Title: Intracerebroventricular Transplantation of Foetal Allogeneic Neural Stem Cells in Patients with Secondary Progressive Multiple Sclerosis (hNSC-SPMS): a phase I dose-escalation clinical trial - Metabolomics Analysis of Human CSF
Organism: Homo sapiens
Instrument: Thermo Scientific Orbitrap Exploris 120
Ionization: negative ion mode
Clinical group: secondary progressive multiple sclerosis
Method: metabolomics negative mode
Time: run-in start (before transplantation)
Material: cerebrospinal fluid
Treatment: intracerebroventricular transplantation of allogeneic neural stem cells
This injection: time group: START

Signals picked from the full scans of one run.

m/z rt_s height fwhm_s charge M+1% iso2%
608.0902 42 8.4e5 1 - - -
416.0528 42 7.1e5 1 - - -
498.0559 42 5.8e5 1 - - -
334.0497 42 5.7e5 1 - - -
281.0618 42 5.6e5 1 - - -
676.0775 42 5.3e5 1 - - -
688.0108 42 2.9e5 3 - - -
157.0870 42 2.3e5 5 - - -
171.1026 42 2.2e5 2 - - -
784.0289 42 2.0e5 2 - - -
470.9875 43 6.8e5 5 - - -
702.0266 43 4.8e5 2 - - -
471.0341 43 4.2e5 2 - - -
649.0096 43 3.0e5 3 - - -
552.9908 43 6.3e5 3 - - -
246.0748 43 6.0e5 2 - - -
792.9722 43 6.0e5 2 - - -
232.0591 43 5.0e5 1 - - -
888.9901 43 4.7e5 2 - - -
874.9739 43 3.4e5 2 - - -
903.0067 43 3.1e5 4 - - -
591.9922 43 1.9e5 2 - - -
620.9986 43 1.9e5 1 - - -
628.9660 43 9.7e5 4 1 20 -
806.9871 43 8.5e5 2 1 14 -
710.9690 43 6.5e5 3 1 21 -
532.9467 43 5.0e5 6 - - -
456.9720 43 3.8e5 4 - - -
466.9748 43 3.7e5 4 - - -
306.9815 43 2.8e5 6 - - -
778.9553 43 2.4e5 3 - - -
100.9336 43 2.4e5 6 - - -
860.9954 43 2.4e5 2 - - -
658.9549 43 2.1e5 6 - - -
306.9555 43 2.1e5 4 - - -
548.9780 43 2.0e5 5 - - -
388.9587 43 1.5e5 5 - - -
740.9584 43 1.4e5 1 - - -
496.9644 43 1.2e5 2 - - -
656.9968 43 1.3e6 5 1 25 -
724.9842 43 1.0e6 4 - - -
738.9997 43 1.0e6 4 1 21 -
577.0095 43 8.3e5 4 - - -
485.0032 43 6.2e5 5 - - -
388.9844 43 6.0e5 5 - - -
821.0032 43 4.8e5 3 - - -
567.0063 43 4.8e5 4 - - -
384.9717 43 4.5e5 5 - - -
647.9538 43 4.3e5 1 - - -
614.9502 43 4.0e5 2 - - -
375.0147 43 3.8e5 4 - - -
778.9920 43 3.6e5 5 - - -
601.9790 43 2.9e5 2 - - -
696.9524 43 2.6e5 2 - - -
736.9650 43 2.5e5 2 - - -
635.9733 43 2.3e5 2 - - -
402.9741 43 2.3e5 4 - - -
580.9735 43 2.2e5 3 - - -
860.9591 43 2.1e5 1 - - -
124.0016 43 2.0e5 6 - - -
754.9736 43 1.9e5 2 - - -
884.9197 43 1.6e5 2 - - -
808.9669 43 1.5e5 2 - - -
659.0127 43 1.5e5 2 - - -
480.9904 44 9.8e5 6 - - -
234.9812 44 7.0e5 6 - - -
898.9355 44 4.0e5 3 - - -
870.9409 44 3.6e5 5 - - -
479.9782 44 3.0e5 6 - - -
782.9405 44 2.0e5 4 - - -
662.4710 44 1.9e5 2 2 72 -
621.9469 44 1.5e5 2 - - -
160.0378 44 1.1e5 3 - - -
591.0249 44 7.2e5 5 - - -
682.9736 44 7.1e5 5 - - -
126.9647 44 6.4e5 31 - - -
320.9971 44 5.1e5 5 - - -
830.9486 44 5.1e5 5 - - -
654.9614 44 4.9e5 3 - - -
302.9687 44 4.5e5 5 - - -
764.9766 44 4.4e5 5 - - -
912.9515 44 4.0e5 4 - - -
816.9327 44 3.8e5 5 - - -
156.9909 44 3.6e5 8 - - -
562.9938 44 3.2e5 5 - - -
796.9550 44 2.9e5 3 - - -
627.9760 44 2.6e5 4 - - -
846.9787 44 2.1e5 5 - - -
654.9424 44 1.8e5 5 - - -
712.9635 44 1.6e5 4 - - -
480.9333 44 1.4e5 2 - - -
385.0081 44 6.4e5 4 - - -
620.9669 44 5.6e5 3 2 46 -
844.9640 44 5.6e5 2 - - -
360.9895 44 5.1e5 6 - - -
590.9676 44 4.9e5 6 - - -
442.9927 44 4.5e5 6 - - -
693.9461 44 4.0e5 4 - - -
695.9630 44 3.8e5 4 2 50 -
674.9572 44 3.7e5 2 - - -
